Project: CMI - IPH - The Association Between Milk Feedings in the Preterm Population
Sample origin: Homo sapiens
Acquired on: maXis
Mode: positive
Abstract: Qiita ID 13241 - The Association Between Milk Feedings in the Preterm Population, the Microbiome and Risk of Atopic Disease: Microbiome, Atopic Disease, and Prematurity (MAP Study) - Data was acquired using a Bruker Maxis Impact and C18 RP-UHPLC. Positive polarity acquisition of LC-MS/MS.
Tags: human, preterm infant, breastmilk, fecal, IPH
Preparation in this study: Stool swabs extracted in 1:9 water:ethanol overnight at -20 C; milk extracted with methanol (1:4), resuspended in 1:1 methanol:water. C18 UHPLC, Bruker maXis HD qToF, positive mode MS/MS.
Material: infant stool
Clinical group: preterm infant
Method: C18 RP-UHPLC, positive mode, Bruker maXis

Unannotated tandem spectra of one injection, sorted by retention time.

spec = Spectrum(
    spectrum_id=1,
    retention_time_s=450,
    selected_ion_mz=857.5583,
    msms=[(123.041,1),(277.218,1),(853.590,1),(854.589,2),(855.590,1),(857.560,100)]
)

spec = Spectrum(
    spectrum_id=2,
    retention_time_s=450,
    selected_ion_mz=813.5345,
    msms=[(184.073,1),(278.219,1),(809.570,1),(810.569,2),(811.571,1),(813.534,100)]
)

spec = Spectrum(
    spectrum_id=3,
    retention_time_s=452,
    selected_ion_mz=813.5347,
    msms=[(123.042,1),(184.074,1),(809.554,1),(810.560,2),(811.570,1),(813.534,100)]
)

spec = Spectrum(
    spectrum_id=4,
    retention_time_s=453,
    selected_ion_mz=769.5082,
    msms=[(765.536,1),(766.541,3),(767.540,1),(769.507,100)]
)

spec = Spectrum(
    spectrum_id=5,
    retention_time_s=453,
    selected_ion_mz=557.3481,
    msms=[(121.064,4),(233.190,5),(363.177,5),(407.204,6),(451.232,5),(495.256,4),(554.339,9),(554.841,5),(555.347,4),(557.348,100)]
)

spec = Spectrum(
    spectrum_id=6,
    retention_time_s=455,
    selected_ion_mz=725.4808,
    msms=[(123.041,1),(365.133,1),(721.510,1),(722.508,3),(723.515,1),(725.480,100)]
)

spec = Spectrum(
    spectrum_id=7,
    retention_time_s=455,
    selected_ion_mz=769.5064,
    msms=[(123.041,1),(137.057,1),(209.078,1),(251.125,1),(459.223,1),(765.550,1),(766.412,1),(766.536,3),(767.542,1),(769.508,100)]
)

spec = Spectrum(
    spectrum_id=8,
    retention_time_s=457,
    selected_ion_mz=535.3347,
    msms=[(123.042,5),(233.189,4),(303.182,5),(451.230,7),(495.260,6),(532.321,7),(532.389,9),(532.828,7),(533.344,7),(535.333,100)]
)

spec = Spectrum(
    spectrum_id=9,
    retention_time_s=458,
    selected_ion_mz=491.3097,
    msms=[(93.071,4),(121.065,8),(363.178,4),(407.207,5),(451.231,7),(488.300,18),(488.363,4),(488.802,11),(489.300,9),(491.307,100)]
)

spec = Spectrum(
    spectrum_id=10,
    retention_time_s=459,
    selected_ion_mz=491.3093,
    msms=[(121.064,9),(233.189,4),(407.203,6),(451.227,6),(488.298,18),(488.363,8),(488.806,6),(489.303,6),(489.350,4),(491.308,100)]
)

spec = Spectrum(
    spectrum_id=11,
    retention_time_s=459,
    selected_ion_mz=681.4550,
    msms=[(181.085,2),(195.099,2),(197.077,2),(337.107,5),(365.137,10),(366.141,5),(678.484,3),(679.357,2),(679.488,2),(681.456,100)]
)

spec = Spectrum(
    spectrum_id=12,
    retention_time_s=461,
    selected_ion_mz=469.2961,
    msms=[(119.087,8),(121.064,22),(123.040,12),(209.076,14),(225.045,8),(451.228,12),(466.285,45),(466.782,27),(467.289,18),(469.293,100)]
)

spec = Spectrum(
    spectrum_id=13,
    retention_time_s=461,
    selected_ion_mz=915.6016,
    msms=[(233.191,1),(234.193,1),(277.216,1),(278.221,1),(911.644,1),(915.602,100)]
)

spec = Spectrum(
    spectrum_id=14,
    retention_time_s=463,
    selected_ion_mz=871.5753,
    msms=[(123.044,1),(233.189,1),(234.193,1),(277.217,1),(278.219,1),(868.630,1),(871.576,100)]
)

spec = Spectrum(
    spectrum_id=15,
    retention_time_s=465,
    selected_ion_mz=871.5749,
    msms=[(123.041,1),(197.077,1),(234.191,1),(277.217,1),(278.219,1),(868.506,1),(868.616,1),(871.575,100)]
)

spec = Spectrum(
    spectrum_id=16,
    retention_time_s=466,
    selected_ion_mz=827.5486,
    msms=[(123.042,1),(195.099,1),(277.215,1),(278.219,1),(827.549,100)]
)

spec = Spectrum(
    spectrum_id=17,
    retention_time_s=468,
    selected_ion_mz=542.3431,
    msms=[(121.064,9),(123.042,4),(147.081,3),(233.188,5),(407.202,6),(451.230,6),(495.260,5),(539.333,6),(540.336,4),(542.343,100)]
)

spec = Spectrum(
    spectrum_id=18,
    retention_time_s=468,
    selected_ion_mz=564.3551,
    msms=[(123.042,7),(137.057,4),(139.005,4),(209.078,4),(407.202,9),(451.226,6),(495.257,6),(561.349,7),(561.841,5),(564.355,100)]
)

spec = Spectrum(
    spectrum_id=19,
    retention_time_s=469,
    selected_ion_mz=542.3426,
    msms=[(121.065,4),(123.042,5),(233.190,4),(363.175,3),(407.204,5),(451.229,7),(495.258,4),(539.334,6),(539.837,5),(542.343,100)]
)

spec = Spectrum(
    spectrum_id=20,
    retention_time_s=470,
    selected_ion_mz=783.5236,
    msms=[(99.046,1),(123.042,2),(184.074,1),(195.101,1),(209.077,1),(253.104,1),(255.115,1),(367.187,1),(781.469,2),(783.523,100)]
)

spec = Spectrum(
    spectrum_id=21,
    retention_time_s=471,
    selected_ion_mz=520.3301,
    msms=[(121.065,6),(123.079,3),(147.079,3),(255.118,3),(407.205,5),(451.228,5),(495.260,4),(517.323,6),(517.818,8),(520.329,100)]
)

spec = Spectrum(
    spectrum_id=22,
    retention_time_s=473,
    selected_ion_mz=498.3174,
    msms=[(121.065,16),(123.042,7),(181.084,10),(363.179,6),(407.203,7),(451.228,5),(495.253,7),(495.305,14),(495.806,13),(498.316,100)]
)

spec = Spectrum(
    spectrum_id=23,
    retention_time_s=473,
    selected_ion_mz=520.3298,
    msms=[(99.043,5),(123.041,4),(197.078,6),(255.119,5),(407.204,6),(451.227,6),(517.332,5),(517.386,8),(517.821,6),(520.330,100)]
)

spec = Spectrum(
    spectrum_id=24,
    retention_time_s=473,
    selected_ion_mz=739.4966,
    msms=[(123.042,5),(137.057,3),(209.077,4),(211.093,3),(253.106,3),(255.120,2),(267.117,2),(295.149,2),(381.188,2),(739.498,100)]
)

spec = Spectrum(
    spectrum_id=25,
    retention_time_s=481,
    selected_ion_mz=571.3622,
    msms=[(121.065,6),(123.041,10),(181.084,6),(195.098,4),(295.147,4),(407.201,6),(451.233,9),(495.258,7),(568.354,4),(571.363,100)]
)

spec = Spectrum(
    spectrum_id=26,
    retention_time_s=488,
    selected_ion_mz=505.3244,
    msms=[(97.064,8),(121.061,7),(123.042,12),(123.079,8),(125.062,6),(451.231,7),(502.317,7),(503.370,7),(503.411,7),(505.322,100)]
)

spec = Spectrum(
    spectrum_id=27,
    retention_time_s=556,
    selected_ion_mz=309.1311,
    msms=[(109.102,73),(116.106,46),(121.061,42),(121.100,49),(123.044,43),(123.079,80),(181.084,49),(207.097,42),(251.130,78),(307.152,100)]
)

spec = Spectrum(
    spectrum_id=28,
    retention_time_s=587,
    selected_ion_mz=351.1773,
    msms=[(86.097,100),(123.040,57),(181.083,52),(193.085,38),(205.084,37),(223.095,42),(237.107,36),(284.296,55),(349.197,66),(351.176,82)]
)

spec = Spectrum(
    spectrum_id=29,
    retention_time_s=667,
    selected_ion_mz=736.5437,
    msms=[(74.097,100),(123.042,29),(137.059,12),(181.084,23),(197.079,19),(209.080,12),(211.092,16),(237.109,15),(255.119,13),(267.123,19)]
)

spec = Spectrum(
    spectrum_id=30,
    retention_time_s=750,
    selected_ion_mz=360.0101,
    msms=[(105.034,82),(121.101,5),(163.074,100),(164.079,8),(172.992,11)]
)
